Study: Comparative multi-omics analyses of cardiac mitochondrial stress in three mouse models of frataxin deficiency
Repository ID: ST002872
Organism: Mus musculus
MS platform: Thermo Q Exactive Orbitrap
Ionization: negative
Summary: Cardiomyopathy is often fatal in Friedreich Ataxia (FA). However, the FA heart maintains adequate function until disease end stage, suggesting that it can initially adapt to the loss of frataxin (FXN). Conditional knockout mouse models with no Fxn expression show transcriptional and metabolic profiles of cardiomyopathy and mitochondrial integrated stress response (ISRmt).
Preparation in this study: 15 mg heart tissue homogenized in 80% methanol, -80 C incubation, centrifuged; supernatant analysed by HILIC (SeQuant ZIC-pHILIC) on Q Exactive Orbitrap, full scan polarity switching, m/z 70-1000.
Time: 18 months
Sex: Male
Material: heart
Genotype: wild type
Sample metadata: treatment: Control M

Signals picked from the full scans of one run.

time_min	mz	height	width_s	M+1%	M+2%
13.20	132.973	1.3e5	9	-	-
13.20	350.950	7.7e4	8	-	-
13.20	289.018	5.1e4	9	-	-
13.20	133.024	4.9e4	12	-	-
13.20	154.087	4.9e4	359	-	-
13.20	386.969	4.5e4	12	-	-
13.20	290.981	2.9e4	12	-	-
13.20	143.054	1.8e4	8	-	-
13.20	121.004	1.7e4	19	-	-
13.20	197.045	1.7e4	21	-	-
13.20	215.005	1.5e4	17	-	-
13.23	266.967	2.9e4	12	-	-
13.23	596.916	2.7e4	8	-	-
13.23	215.017	2.5e4	10	-	-
13.23	256.236	2.4e4	30	-	-
13.23	169.098	2.1e4	47	-	-
13.25	460.027	5.1e4	13	-	-
13.25	115.000	3.4e4	15	-	-
13.25	152.071	2.3e4	16	-	-
13.25	685.005	2.3e4	6	-	-
13.25	97.029	2.2e4	35	-	-
13.25	205.025	1.8e4	11	-	-
13.25	170.082	1.7e4	42	-	-
13.27	349.021	3.5e4	18	-	-
13.27	268.916	2.7e4	19	-	-
13.27	267.036	2.1e4	10	-	-
13.27	98.036	2.0e4	44	-	-
13.27	119.039	1.9e4	14	-	-
13.27	201.136	1.8e4	19	-	-
13.27	138.039	1.8e4	10	-	-
13.29	476.958	8.9e4	14	-	-
13.29	145.098	3.0e4	22	-	-
13.29	415.026	2.8e4	9	-	-
13.29	160.061	1.9e4	282	-	-
13.29	587.029	1.9e4	10	-	-
13.29	125.047	1.9e4	37	-	-
13.29	140.071	1.4e4	23	-	-
13.29	171.041	1.4e4	17	-	-
13.31	378.981	1.3e5	22	-	-
13.31	102.028	4.1e4	258	-	-
13.31	112.015	3.8e4	10	-	-
13.31	736.988	3.3e4	15	-	-
13.31	118.041	2.9e4	287	-	-
13.31	139.999	2.5e4	234	-	-
13.31	89.046	2.1e4	10	-	-
13.31	163.999	1.4e4	20	-	-
13.33	622.080	6.7e4	10	-	-
13.33	686.051	2.7e4	10	-	-
13.33	125.900	2.5e4	54	-	-
13.33	157.014	1.8e4	26	-	-
13.33	131.054	1.7e4	59	-	-
13.33	143.021	1.7e4	19	-	-
13.35	454.977	1.0e5	19	-	-
13.35	617.029	5.2e4	14	-	-
13.35	535.037	4.0e4	15	-	-
13.35	259.131	2.0e4	9	-	-
13.35	106.041	1.8e4	27	-	-
13.37	541.034	8.9e4	14	-	-
13.37	429.020	6.4e4	14	-	-
13.37	639.011	5.7e4	17	-	-
13.37	801.062	4.5e4	11	-	-
13.37	825.076	3.6e4	10	-	-
13.37	303.012	3.0e4	17	-	-
13.37	158.127	2.1e4	66	-	-
13.37	118.005	1.6e4	23	-	-
13.39	199.001	7.9e4	15	-	-
13.39	779.081	5.8e4	10	-	-
13.39	281.004	3.9e4	19	-	-
13.39	589.977	2.9e4	21	-	-
13.39	885.968	2.7e4	14	-	-
13.39	212.980	2.1e4	10	-	-
13.39	660.992	1.9e4	9	-	-
13.39	169.025	1.7e4	64	-	-
13.39	138.980	1.5e4	8	-	-
13.39	899.036	1.5e4	6	-	-
13.42	766.017	8.1e4	13	29	-
13.42	536.068	5.9e4	13	-	-
13.42	252.491	5.5e4	15	-	-
13.42	182.997	2.9e4	10	-	-
13.42	284.268	1.8e4	10	-	-
13.42	164.994	1.6e4	17	-	-
13.42	185.057	1.4e4	10	-	-
13.44	358.948	1.4e5	15	14	-
13.44	341.025	1.1e5	18	-	-
13.44	387.081	9.2e4	17	-	-
13.44	264.473	6.8e4	17	-	-
13.44	294.484	5.1e4	13	-	-
13.44	202.026	3.5e4	268	-	-
13.44	121.041	3.3e4	246	-	-
13.44	301.475	3.2e4	17	-	-
13.44	393.490	2.8e4	10	-	-
13.44	312.464	2.4e4	19	-	-
13.44	117.075	2.4e4	231	-	-
13.44	144.038	2.3e4	257	-	-
13.44	281.463	2.2e4	15	-	-
13.44	177.048	2.2e4	6	-	-
13.44	256.236	2.1e4	46	-	-
13.44	163.018	1.8e4	9	-	-
13.44	316.981	1.6e4	14	-	-
13.44	451.049	1.6e4	9	-	-
13.44	758.968	1.5e4	10	-	-
13.44	160.962	1.4e4	13	-	-
13.44	298.023	1.4e4	15	-	-
13.46	603.962	4.7e4	26	-	-
13.46	431.036	4.1e4	13	-	-
13.46	787.998	4.1e4	14	-	-
13.46	416.966	3.5e4	13	-	-
13.46	148.040	3.2e4	329	-	-
13.46	159.102	3.0e4	179	-	-
13.46	663.024	2.0e4	12	-	-
13.46	641.912	1.9e4	17	-	-
13.46	148.023	1.8e4	19	-	-
13.48	349.054	4.4e4	14	-	-
13.48	112.015	3.9e4	250	-	-
13.48	170.997	2.9e4	40	-	-
13.48	286.478	1.7e4	9	-	-
13.50	296.008	1.0e5	28	-	-
13.50	314.019	1.0e5	28	-	-
13.50	625.935	3.1e4	11	-	-
13.50	274.872	2.0e4	13	-	-
13.50	225.985	1.9e4	9	-	-
13.50	119.976	1.7e4	17	-	-
13.50	206.046	1.6e4	27	-	-
13.52	165.019	1.0e5	24	-	-
13.52	467.044	9.1e4	13	-	-
13.52	280.013	5.0e4	24	-	-
13.52	300.039	2.9e4	12	-	-
13.52	195.041	1.9e4	31	-	-
13.52	122.036	1.6e4	19	-	-
13.52	178.884	1.6e4	10	-	-
13.52	96.960	1.6e4	9	-	-
13.52	109.000	1.4e4	67	-	-
13.52	341.013	1.4e4	13	-	-
13.54	742.067	7.2e4	18	34	-
13.54	254.913	3.6e4	19	-	-
13.54	516.973	2.5e4	13	-	-
13.54	180.041	1.6e4	18	-	-
13.57	500.972	1.7e4	13	-	-
13.57	197.045	1.7e4	14	-	-
13.57	191.046	1.6e4	18	-	-
13.57	304.991	1.6e4	12	-	-
13.57	127.034	1.4e4	13	-	-
13.59	527.971	5.8e4	24	-	-
13.59	171.030	2.1e4	110	-	-
13.59	130.014	1.9e4	243	-	-
13.59	346.947	1.5e4	6	-	-
13.61	564.063	2.4e4	14	-	-
13.61	128.031	1.9e4	17	-	-
13.61	609.960	1.8e4	15	-	-
13.61	412.882	1.8e4	12	-	-
13.61	192.958	1.6e4	12	-	-
13.63	423.022	9.2e4	10	17	-
13.63	306.940	6.3e4	13	-	-
13.63	150.001	3.8e4	5	-	-
13.63	415.036	3.7e4	12	-	-
13.63	177.048	2.8e4	26	-	-
13.63	135.025	2.7e4	23	-	-
13.63	128.040	2.5e4	12	-	-
13.63	422.026	2.4e4	6	-	-
13.63	485.097	2.2e4	12	-	-
13.63	119.038	2.0e4	235	-	-
13.63	647.917	1.9e4	21	-	-
13.63	328.937	1.8e4	9	-	-
13.63	169.098	1.7e4	52	-	-
13.63	117.024	1.7e4	71	-	-
13.63	235.046	1.6e4	14	-	-
13.63	110.001	1.5e4	19	-	-
13.63	663.894	1.4e4	6	-	-
13.65	336.887	2.2e4	12	-	-
13.65	316.043	2.0e4	27	-	-
13.65	136.991	1.6e4	8	-	-
13.65	299.006	1.6e4	8	-	-
13.67	338.066	1.4e5	19	-	-
13.67	314.905	6.1e4	14	-	-
13.67	625.945	4.6e4	22	-	-
13.67	228.996	4.4e4	13	-	-
13.67	326.973	3.3e4	12	-	-
13.67	243.062	3.1e4	17	-	-
13.67	298.931	2.6e4	14	-	-
13.69	261.073	3.5e4	13	-	-
13.69	112.987	2.6e4	6	-	-
13.69	89.045	1.9e4	64	-	-
13.69	191.010	1.5e4	33	-	-
13.69	199.134	1.5e4	9	-	-
13.69	144.981	1.4e4	21	-	-
13.72	152.986	8.9e4	18	-	-
13.72	272.000	6.7e4	14	-	-
13.72	160.040	2.6e4	329	-	-
13.72	175.036	2.2e4	13	-	-
13.72	310.988	1.9e4	14	-	-
13.72	117.015	1.8e4	59	-	-
13.72	207.004	1.8e4	18	-	-
13.74	150.000	2.9e4	10	-	-
13.74	168.066	2.4e4	293	-	-
13.74	213.026	1.6e4	46	-	-
13.76	247.166	3.8e4	19	-	-
13.76	114.030	2.3e4	89	-	-
13.76	618.540	1.9e4	6	-	-
13.76	157.025	1.7e4	50	-	-
13.76	207.025	1.4e4	9	-	-
13.76	196.025	1.3e4	21	-	-
13.78	139.004	5.5e4	290	-	-
13.78	135.036	3.1e4	9	-	-
13.78	829.079	2.9e4	21	-	-
13.78	187.010	2.0e4	81	-	-
13.78	171.041	1.9e4	55	-	-
13.78	163.061	1.8e4	165	-	-
13.78	177.055	1.5e4	9	-	-
13.78	580.543	1.4e4	11	-	-
13.80	282.029	1.3e5	15	-	-
13.80	127.076	1.7e4	251	-	-
13.80	173.009	1.7e4	64	-	-
13.80	168.005	1.5e4	15	-	-
13.82	731.103	9.4e4	17	28	-
13.82	649.091	3.0e4	15	-	-
13.82	239.140	2.2e4	88	-	-
13.82	128.039	2.2e4	36	-	-
13.82	181.050	2.1e4	77	-	-
13.84	709.121	1.4e5	17	27	12
13.84	655.109	4.2e4	18	-	-
13.84	569.551	4.1e4	15	35	-
13.84	229.046	2.0e4	9	-	-
13.84	110.044	1.9e4	63	-	-
13.84	635.100	1.8e4	9	-	-
13.84	89.046	1.8e4	67	-	-
13.84	747.069	1.6e4	14	-	-
13.84	807.097	1.6e4	12	-	-
13.84	132.057	1.6e4	13	-	-
13.84	164.998	1.4e4	15	-	-
13.86	753.084	3.4e4	21	-	-
13.86	402.011	3.0e4	19	-	-
13.86	108.996	1.6e4	245	-	-
13.86	148.023	1.5e4	12	-	-
13.86	254.991	1.4e4	8	-	-
13.89	190.036	9.3e4	14	-	-
13.89	152.002	4.8e4	18	-	-
13.89	247.057	4.8e4	14	-	-
13.89	219.051	2.2e4	16	-	-
13.89	125.047	1.6e4	47	-	-
13.89	140.072	1.5e4	39	-	-
13.89	170.082	1.4e4	14	-	-
13.89	851.061	1.4e4	15	-	-
13.91	325.071	2.0e4	8	-	-
13.91	623.123	1.6e4	9	-	-
13.91	180.041	1.4e4	16	-	-
13.93	154.975	3.2e4	17	-	-
13.93	166.054	1.6e4	19	-	-
13.93	180.017	1.4e4	18	-	-
13.95	165.040	8.6e4	29	-	-
13.95	393.007	1.6e4	13	-	-
13.95	181.014	1.5e4	27	-	-
13.97	554.123	3.8e4	13	-	-
13.97	282.963	2.4e4	12	-	-
13.97	197.045	1.4e4	19	-	-
13.97	262.963	1.3e4	13	-	-
13.99	118.998	8.9e4	18	-	-
13.99	403.555	3.9e4	12	-	-
13.99	150.001	3.3e4	16	-	-
13.99	177.047	2.5e4	96	-	-
13.99	149.009	2.2e4	17	-	-
13.99	284.911	1.6e4	9	-	-
13.99	144.981	1.6e4	16	-	-
13.99	173.057	1.4e4	16	-	-
14.02	602.090	3.5e4	14	-	-
14.02	336.887	2.9e4	25	-	-
14.02	206.967	2.4e4	20	-	-
14.02	128.040	2.1e4	36	-	-
14.02	144.992	1.5e4	50	-	-
14.02	97.041	1.5e4	23	-	-
14.02	125.061	1.4e4	13	-	-
14.04	300.541	4.2e4	13	-	-
14.04	235.046	2.2e4	23	-	-
14.04	276.940	1.6e4	23	-	-
14.04	304.087	1.6e4	12	-	-
14.06	216.928	1.1e5	30	-	-
14.06	236.023	9.1e4	15	-	-
14.06	238.981	2.7e4	55	-	-
14.06	164.957	1.9e4	20	-	-
14.06	146.013	1.6e4	29	-	-
14.06	199.134	1.5e4	29	-	-
14.08	260.976	5.0e4	30	-	-
14.08	313.004	4.3e4	28	-	-
14.08	150.001	3.6e4	58	-	-
14.08	285.073	2.5e4	15	-	-
14.08	177.034	2.5e4	38	-	-
14.08	128.031	2.2e4	8	-	-
14.08	292.915	1.6e4	23	-	-
14.08	274.872	1.6e4	25	-	-
14.08	192.958	1.4e4	7	-	-
14.08	199.097	1.4e4	21	-	-
14.11	303.083	1.2e5	16	-	-
14.11	298.931	3.0e4	29	-	-
14.11	401.060	2.8e4	12	-	-
14.11	283.028	2.4e4	28	-	-
14.11	254.913	1.9e4	25	-	-
14.11	275.088	1.6e4	11	-	-
14.13	193.062	1.5e4	25	-	-
14.13	83.014	1.4e4	22	-	-
14.15	132.982	2.0e4	75	-	-
14.15	197.045	1.5e4	23	-	-
14.17	588.074	3.9e4	16	-	-
14.17	687.050	2.6e4	17	-	-
14.17	231.006	1.5e4	37	-	-
14.17	132.057	1.4e4	9	-	-
14.19	665.068	9.8e4	17	24	-
14.19	661.127	2.1e4	9	-	-
14.19	143.054	1.8e4	39	-	-
14.19	172.958	1.5e4	21	-	-
14.19	137.044	1.5e4	19	-	-
14.22	306.076	6.2e4	36	-	-
14.22	261.073	5.1e4	16	-	-
14.22	136.007	4.2e4	17	-	-
14.22	154.928	3.4e4	29	-	-
14.22	330.060	2.9e4	13	-	-
14.22	272.883	2.4e4	21	-	-
14.22	282.957	2.2e4	21	-	-
14.22	181.947	1.6e4	25	-	-
14.24	217.980	4.3e4	17	-	-
14.24	299.006	2.6e4	36	-	-
14.24	195.906	2.4e4	28	-	-
14.24	118.969	1.6e4	25	-	-
14.24	154.018	1.4e4	11	-	-
14.24	177.055	1.4e4	16	-	-
14.26	112.012	1.8e4	34	-	-
14.26	214.981	1.6e4	15	-	-
14.28	189.124	7.0e4	20	-	-
14.28	388.993	4.5e4	13	-	-
14.28	168.005	1.6e4	23	-	-
14.28	156.001	1.6e4	93	-	-
14.28	362.032	1.5e4	8	-	-
14.28	292.958	1.4e4	24	-	-
14.31	311.049	6.0e4	12	-	-
14.31	579.142	2.3e4	9	-	-
14.31	409.027	2.0e4	11	-	-
14.31	239.962	1.9e4	12	-	-
14.33	247.057	1.3e5	12	-	-
14.33	387.045	1.0e5	12	-	-
14.35	395.088	4.7e4	15	-	-
14.35	229.046	2.8e4	11	-	-
14.35	200.965	1.7e4	7	-	-
14.37	210.972	6.2e4	14	-	-
14.37	132.995	3.2e4	13	-	-
14.37	485.987	2.3e4	5	-	-
14.37	119.025	1.9e4	69	-	-
14.37	166.062	1.4e4	13	-	-
14.39	457.050	4.9e4	7	-	-
14.39	288.950	4.5e4	13	-	-
14.39	186.965	3.7e4	12	-	-
14.39	546.074	3.2e4	12	-	-
14.39	351.056	1.9e4	8	-	-
14.42	388.008	1.1e5	17	-	-
14.42	241.217	1.8e4	22	-	-
14.42	192.958	1.4e4	21	-	-
14.44	125.024	9.9e4	421	-	-
14.44	304.982	3.9e4	8	-	-
14.44	266.900	3.1e4	14	-	-
14.44	138.039	1.6e4	236	-	-
14.46	282.953	7.8e4	14	-	-
14.46	168.981	4.6e4	20	-	-
14.46	187.025	4.4e4	18	-	-
14.46	744.083	3.5e4	21	-	-
14.46	208.937	2.6e4	13	-	-
14.46	268.974	2.6e4	17	-	-
14.46	175.051	2.3e4	258	-	-
14.48	371.538	1.4e5	16	30	-
14.48	176.926	5.1e4	13	-	-
14.48	194.916	3.6e4	10	-	-
14.48	303.003	2.3e4	12	-	-
14.48	733.060	2.3e4	10	-	-
14.48	213.026	1.9e4	189	-	-
14.48	125.061	1.6e4	17	-	-
14.48	252.942	1.4e4	7	-	-
14.50	118.942	4.1e4	21	-	-
14.50	183.011	3.6e4	17	-	-
14.50	254.904	2.5e4	16	-	-
14.50	605.925	2.0e4	8	-	-
14.50	205.025	1.7e4	139	-	-
14.53	302.966	1.4e5	16	-	-
14.53	485.974	7.0e4	13	-	-
14.53	583.942	4.2e4	10	-	-
14.53	97.959	3.1e4	17	-	-
14.53	183.507	2.6e4	13	-	-
14.53	96.957	2.5e4	14	-	-
14.53	96.963	2.1e4	10	-	-
14.53	266.938	2.1e4	7	-	-
14.53	284.267	1.7e4	27	-	-
14.55	336.858	7.0e4	14	-	-
14.55	176.917	6.9e4	12	-	-
14.55	135.031	3.1e4	67	-	-
14.55	320.977	2.4e4	13	-	-
14.55	200.961	2.1e4	104	-	-
14.55	561.961	1.9e4	5	-	-
14.57	195.927	1.2e5	12	-	-
14.57	433.983	4.4e4	13	-	-
14.57	167.504	4.3e4	11	-	-
14.57	218.905	4.0e4	16	-	-
14.57	259.839	3.3e4	12	-	-
14.57	354.061	2.4e4	26	-	-
14.57	314.886	2.2e4	15	-	-
14.57	160.025	2.1e4	32	-	-
